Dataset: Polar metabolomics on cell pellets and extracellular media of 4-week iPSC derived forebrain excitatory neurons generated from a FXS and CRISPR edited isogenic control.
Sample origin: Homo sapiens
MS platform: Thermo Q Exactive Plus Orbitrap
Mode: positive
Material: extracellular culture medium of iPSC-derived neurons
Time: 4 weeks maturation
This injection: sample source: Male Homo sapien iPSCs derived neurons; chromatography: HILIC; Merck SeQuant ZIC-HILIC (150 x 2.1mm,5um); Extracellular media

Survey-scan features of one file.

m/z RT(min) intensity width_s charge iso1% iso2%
288.203 6.44 1.2e5 11 - - -
79.042 6.46 4.2e5 16 - - -
290.123 6.46 4.2e5 16 - - -
148.097 6.46 3.4e5 56 - - -
118.044 6.46 3.4e5 13 - - -
284.099 6.46 2.3e5 7 - - -
331.119 6.46 2.1e5 14 - - -
97.085 6.46 2.0e5 11 - - -
306.081 6.48 5.6e5 13 - - -
172.133 6.48 2.1e5 46 - - -
386.082 6.53 6.8e5 16 - - -
141.139 6.53 4.4e5 59 - - -
297.080 6.53 2.6e5 7 - - -
365.105 6.55 5.2e5 34 - - -
322.055 6.55 2.4e5 14 - - -
194.048 6.58 4.3e5 21 - - -
352.098 6.60 7.1e5 18 - - -
390.149 6.60 3.5e5 7 - - -
384.144 6.63 6.9e5 13 - - -
294.130 6.63 6.9e5 11 - - -
483.229 6.63 5.8e5 14 - - -
145.097 6.63 4.0e5 150 - - -
71.063 6.65 6.7e5 13 - - -
128.071 6.65 6.1e5 34 - - -
71.073 6.65 3.8e5 14 - - -
115.465 6.65 3.4e5 16 - - -
235.080 6.67 4.3e5 24 - - -
109.076 6.67 4.2e5 23 - - -
327.158 6.70 7.6e5 26 - - -
116.682 6.70 3.7e5 9 - - -
142.086 6.70 3.7e5 24 - - -
434.177 6.72 3.8e5 13 - - -
236.073 6.72 2.5e5 6 - - -
116.093 6.74 8.1e5 17 - - -
116.087 6.74 6.0e5 4 - - -
223.108 6.74 2.1e5 10 - - -
338.182 6.77 3.0e5 13 - - -
445.165 6.77 2.5e5 14 - - -
91.055 6.79 7.8e5 16 - - -
188.101 6.79 6.2e5 13 - - -
118.065 6.79 4.7e5 13 - - -
137.082 6.79 2.6e5 26 - - -
240.084 6.81 2.4e5 7 - - -
204.063 6.81 2.1e5 6 - - -
262.066 6.84 5.0e5 29 - - -
260.072 6.84 3.1e5 30 - - -
255.101 6.84 2.5e5 11 - - -
219.106 6.84 2.4e5 23 - - -
307.065 6.84 2.3e5 9 - - -
455.185 6.84 1.8e5 6 - - -
363.090 6.84 1.8e5 13 - - -
126.092 6.84 1.6e5 7 - - -
277.083 6.86 1.5e5 6 - - -
146.165 6.89 3.6e5 86 - - -
316.046 6.89 2.6e5 21 - - -
146.980 6.89 1.7e5 23 - - -
357.073 6.89 1.6e5 21 - - -
169.097 6.89 1.0e5 40 - - -
239.149 6.89 9.0e4 62 - - -
271.144 6.89 7.1e4 16 - - -
279.101 6.91 1.7e5 13 - - -
137.107 6.91 9.2e4 9 - - -
153.041 6.91 8.5e4 9 - - -
102.067 6.91 7.6e4 46 - - -
136.112 6.91 5.5e4 16 - - -
277.062 6.93 3.5e5 6 - - -
283.070 6.93 3.0e5 6 - - -
360.180 6.93 1.8e5 7 - - -
173.129 6.93 1.6e5 79 - - -
248.027 6.93 1.1e5 11 - - -
146.154 6.93 9.1e4 24 - - -
124.041 6.93 7.5e4 6 - - -
184.108 6.93 5.5e4 13 - - -
249.087 6.96 1.5e5 11 - - -
278.248 6.96 1.1e5 26 - - -
119.085 6.96 7.5e4 23 - - -
168.066 6.96 5.8e4 6 - - -
140.038 6.96 4.7e4 7 - - -
102.128 6.98 4.2e5 91 - - -
315.049 6.98 2.4e5 27 - - -
343.190 6.98 1.7e5 13 - - -
124.041 6.98 9.9e4 10 - - -
213.160 6.98 8.8e4 50 - - -
101.116 6.98 7.9e4 19 - - -
140.071 6.98 7.6e4 46 - - -
228.196 6.98 7.1e4 44 - - -
278.040 6.98 5.6e4 11 - - -
198.088 6.98 5.6e4 26 - - -
150.055 6.98 4.9e4 9 - - -
97.077 7.00 7.2e5 27 1 9 -
86.061 7.00 3.8e5 47 - - -
144.982 7.00 3.8e5 24 - - -
162.124 7.00 2.3e5 16 - - -
162.132 7.00 1.6e5 16 - - -
200.027 7.00 1.4e5 14 - - -
148.087 7.00 1.3e5 54 - - -
121.076 7.00 1.1e5 22 - - -
156.991 7.00 8.3e4 14 - - -
162.050 7.00 8.3e4 14 - - -
146.060 7.00 8.1e4 44 - - -
